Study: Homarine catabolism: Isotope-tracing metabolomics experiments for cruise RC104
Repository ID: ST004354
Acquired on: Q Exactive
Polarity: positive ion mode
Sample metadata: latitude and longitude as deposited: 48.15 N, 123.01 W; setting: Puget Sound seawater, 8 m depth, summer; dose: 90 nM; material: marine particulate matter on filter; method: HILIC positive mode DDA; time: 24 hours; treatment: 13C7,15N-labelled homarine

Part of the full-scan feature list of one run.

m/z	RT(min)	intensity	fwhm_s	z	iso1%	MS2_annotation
119.0833	7.80	4.1e5	9	-	-
174.1123	7.80	1.5e5	19	-	-	C8H16NO3+
150.0582	7.82	3.0e5	20	1	9	Methionine, C5H11NO2S [M+H]+
117.7550	7.82	2.6e5	10	-	-
62.0607	7.82	2.5e5	82	-	-
118.4189	7.82	2.5e5	11	-	-
64.0165	7.82	1.6e5	42	-	-
118.2053	7.82	5.3e4	13	-	-
118.0654	7.84	3.1e5	5	-	-
194.0844	7.84	1.7e5	147	-	-
133.0317	7.84	8.4e4	19	-	-
118.0618	7.84	8.1e4	22	-	-
176.1392	7.87	4.5e5	15	1	8	C7H18N3O2+
141.0309	7.87	6.3e4	19	-	-
118.4178	7.87	5.5e4	15	-	-
117.7561	7.87	5.4e4	15	-	-
118.0863	7.89	1.5e8	18	1	6
119.0833	7.89	5.5e5	12	1	8
204.1229	7.89	4.2e5	19	1	11	C9H18NO4+
124.1002	7.89	8.3e4	17	-	-
235.1649	7.89	7.6e4	13	-	-
62.9824	7.89	6.8e4	49	-	-
242.1496	7.91	1.2e5	17	-	-
140.0681	7.91	1.1e5	15	-	-
257.1526	7.91	6.0e4	55	-	-
301.9878	7.91	4.7e4	16	-	-
141.0657	7.93	3.8e5	20	1	7
118.1538	7.95	1.4e5	10	-	-
60.0644	7.95	6.5e4	38	-	-
183.0763	7.95	6.5e4	18	-	-	C8H11N2O3+
118.1103	7.97	1.1e5	14	-	-
124.0411	7.97	8.5e4	40	-	-
123.0998	7.97	6.4e4	238	-	-
268.1037	7.99	1.0e5	18	1	16
118.0181	7.99	8.2e4	9	-	-
89.1078	8.01	8.3e4	134	-	-
118.0655	8.06	3.3e5	12	-	-
152.0566	8.06	2.1e5	20	-	-
198.0760	8.08	7.7e5	17	1	9
137.0457	8.13	4.2e5	20	1	9
124.0412	8.13	8.5e4	11	-	-
269.0877	8.15	1.3e5	22	1	15
291.0695	8.15	7.3e4	18	1	16	C10H12N4NaO5+
314.1455	8.15	6.6e4	20	1	21
122.0064	8.17	6.4e4	28	-	-
146.0754	8.20	1.5e6	6	-	-
76.0763	8.20	4.4e5	6	-	-
145.0721	8.20	4.2e5	6	-	-
145.0783	8.20	2.2e5	7	-	-
124.0411	8.22	1.0e5	4	-	-
160.0967	8.27	3.5e5	19	1	7	C7H14NO3+
218.1385	8.29	1.0e5	21	-	-	C10H20NO4+
118.0654	8.34	3.7e5	19	-	-
124.8974	8.34	4.9e4	61	-	-
138.0548	8.41	1.3e7	18	1	8
94.0655	8.41	1.1e5	30	-	-
190.1072	8.43	1.9e5	169	-	-	C8H16NO4+
139.0501	8.43	8.1e4	78	1	10
347.1444	8.46	4.9e5	21	1	15
163.0978	8.46	5.4e4	25	-	-
118.0652	8.48	6.8e5	8	-	-
301.1390	8.48	2.6e5	22	1	14	C13H21N2O6+
259.1472	8.48	2.0e5	49	-	-
181.1213	8.48	1.6e5	23	-	-
180.1243	8.48	8.0e4	25	-	-
176.1280	8.50	1.6e5	16	-	-
118.0863	8.52	1.2e7	5	1	6
146.0753	8.52	2.8e6	5	-	-
145.0720	8.52	7.1e5	5	-	-
76.0763	8.52	5.7e5	5	-	-
145.0782	8.52	4.2e5	8	-	-
144.0683	8.52	1.5e5	7	-	-
136.0617	8.52	8.9e4	5	-	-
157.0970	8.52	7.7e4	5	-	-
196.1080	8.52	6.2e4	7	-	-
178.1072	8.57	1.8e6	24	1	7	C7H16NO4+
175.1076	8.57	7.2e4	30	-	-	C7H15N2O3+
244.0925	8.64	8.5e4	18	1	21
143.0814	8.68	5.6e6	17	1	7
97.0764	8.68	3.2e5	20	1	5	C5H9N2+
112.0508	8.68	1.5e5	20	1	6
141.0003	8.70	7.1e4	214	1	8
105.0742	8.70	5.7e4	189	-	-
162.1123	8.77	1.7e6	19	1	7	C7H16NO3+
221.0840	8.77	5.0e4	16	-	-
174.0385	8.81	6.5e4	18	-	-
144.1018	8.84	1.1e5	19	1	12
152.0565	8.86	2.7e6	18	1	6	C5H6N5O+
148.0966	8.86	8.7e5	34	1	6	C6H14NO3+
168.0688	8.86	1.4e5	18	1	6
236.1490	8.88	2.6e6	17	1	11
146.1174	8.88	6.6e5	16	1	7
153.0536	8.88	7.3e4	18	-	-
197.1144	8.90	1.3e5	19	1	11
121.0318	8.95	6.2e6	16	1	4	C4H9O2S+
227.9801	8.97	1.2e5	55	-	-
180.1017	9.00	5.7e5	16	1	11
158.1538	9.00	2.7e5	40	-	-
189.1232	9.00	2.6e5	16	1	10	C8H17N2O3+
180.0443	9.00	8.9e4	114	-	-
165.0579	9.00	8.2e4	15	-	-
160.0967	9.02	6.6e5	18	1	7
129.1022	9.04	2.7e5	18	1	7	C6H13N2O+
225.9822	9.04	1.0e5	53	-	-
166.0861	9.04	8.6e4	18	1	11
173.0470	9.06	7.4e4	59	-	-
171.0490	9.13	6.9e4	57	-	-
228.1340	9.13	6.1e4	17	-	-
141.0507	9.15	4.0e5	80	1	13
124.0411	9.15	2.3e5	33	1	7
97.9917	9.15	2.1e5	67	-	-
130.0862	9.15	7.0e4	67	1	8	C6H12NO2+
139.0177	9.18	5.7e5	101	-	-
166.0643	9.20	2.1e5	45	-	-
146.0810	9.25	1.6e5	18	1	6
156.0785	9.34	4.7e4	13	-	-
155.0813	9.36	6.7e6	17	1	8	C7H11N2O2+
127.0502	9.39	6.2e4	67	-	-
146.1174	9.46	5.0e5	18	1	8	C7H16NO2+
106.0865	9.46	2.1e5	25	1	5	C4H11NO2 [M+H]+
158.1174	9.48	2.1e5	19	1	10	C8H16NO2+
116.0707	9.50	6.1e6	17	1	5
70.0658	9.50	4.8e5	23	1	5
122.0845	9.50	1.3e5	17	-	-
194.1174	9.55	7.7e4	210	-	-
246.0969	9.57	1.3e5	46	-	-	C10H16NO6+
284.0986	9.57	8.6e4	17	1	14	C10H14N5O5+
757.0160	9.64	5.9e4	46	-	-
213.0982	9.67	1.6e5	138	-	-
198.0888	9.67	7.8e4	16	-	-
759.0130	9.69	4.8e4	43	-	-
152.0705	9.71	1.8e5	20	1	9
144.1018	9.73	2.0e6	16	1	7
134.0811	9.73	3.3e5	36	1	6
145.0606	9.75	1.9e5	49	1	7
142.0862	9.82	2.3e5	18	1	10
174.1487	9.82	8.2e4	17	1	9
182.0939	9.82	4.8e4	16	-	-
144.0784	9.92	2.9e5	16	1	13
182.0810	9.92	1.1e5	40	1	11
155.0102	9.92	7.0e4	59	-	-
147.0947	9.92	5.2e4	15	-	-
132.1018	9.94	2.5e7	17	1	7
143.0813	9.94	2.4e6	16	1	8
166.0861	9.94	4.9e5	16	1	10
133.0988	9.94	9.6e4	15	-	-
122.0965	9.96	6.2e5	45	-	-
169.1061	9.96	6.0e4	38	-	-
167.1057	9.96	4.7e4	37	-	-
160.0966	9.98	5.8e5	18	1	7	C7H14NO3+
148.0424	10.05	5.2e4	16	-	-
137.0512	10.07	1.7e5	4	-	-
200.0074	10.09	8.4e4	37	-	-
135.0174	10.13	5.7e4	5	-	-
709.0720	10.15	1.4e6	50	1	12
137.0513	10.15	4.7e5	13	-	-
554.0565	10.15	2.5e5	39	-	-
871.0767	10.15	8.1e4	21	-	-
135.0755	10.15	7.1e4	7	-	-
287.0436	10.15	6.8e4	57	-	-
135.4544	10.17	1.5e5	19	-	-
875.0713	10.17	9.8e4	37	-	-
283.0495	10.17	8.2e4	54	-	-
60.0451	10.17	8.0e4	51	-	-
179.0734	10.17	7.7e4	19	-	-
339.0480	10.17	6.4e4	36	-	-
718.0210	10.17	6.0e4	49	-	-
660.0624	10.17	5.2e4	5	-	-
553.5565	10.17	4.8e4	19	-	-
604.0639	10.17	4.7e4	21	-	-
73.0290	10.17	4.7e4	15	-	-
713.0658	10.19	3.6e6	50	-	-
715.0629	10.19	2.9e6	50	1	9
162.1123	10.19	2.6e6	23	1	8	C7H16NO3+
719.0571	10.19	6.8e5	49	-	-
872.0756	10.19	1.2e5	21	-	-
448.0502	10.19	1.0e5	39	1	15
497.0591	10.19	5.6e4	43	-	-
395.0469	10.19	5.4e4	22	-	-
134.6434	10.19	5.2e4	16	-	-
720.0184	10.19	4.8e4	53	-	-
120.0239	10.19	4.6e4	7	-	-
135.0472	10.21	1.1e8	17	1	6
136.0467	10.21	8.7e5	16	-	-
63.0270	10.21	2.4e5	10	-	-
499.0562	10.21	1.1e5	34	-	-
164.9597	10.21	7.2e4	76	-	-
557.0520	10.21	5.2e4	24	1	53
179.0404	10.23	2.9e5	57	-	-
721.0542	10.23	2.1e5	50	-	-
134.6421	10.23	1.6e5	14	-	-
135.4535	10.23	1.5e5	9	-	-
874.0728	10.23	1.5e5	29	-	-
876.0695	10.23	7.8e4	23	1	74
609.0562	10.23	5.0e4	30	-	-
714.0635	10.25	3.4e5	42	-	-
446.0531	10.25	1.7e5	42	-	-
342.0438	10.25	1.6e5	56	-	-
285.0465	10.25	1.2e5	60	-	-
135.0759	10.25	9.9e4	9	-	-
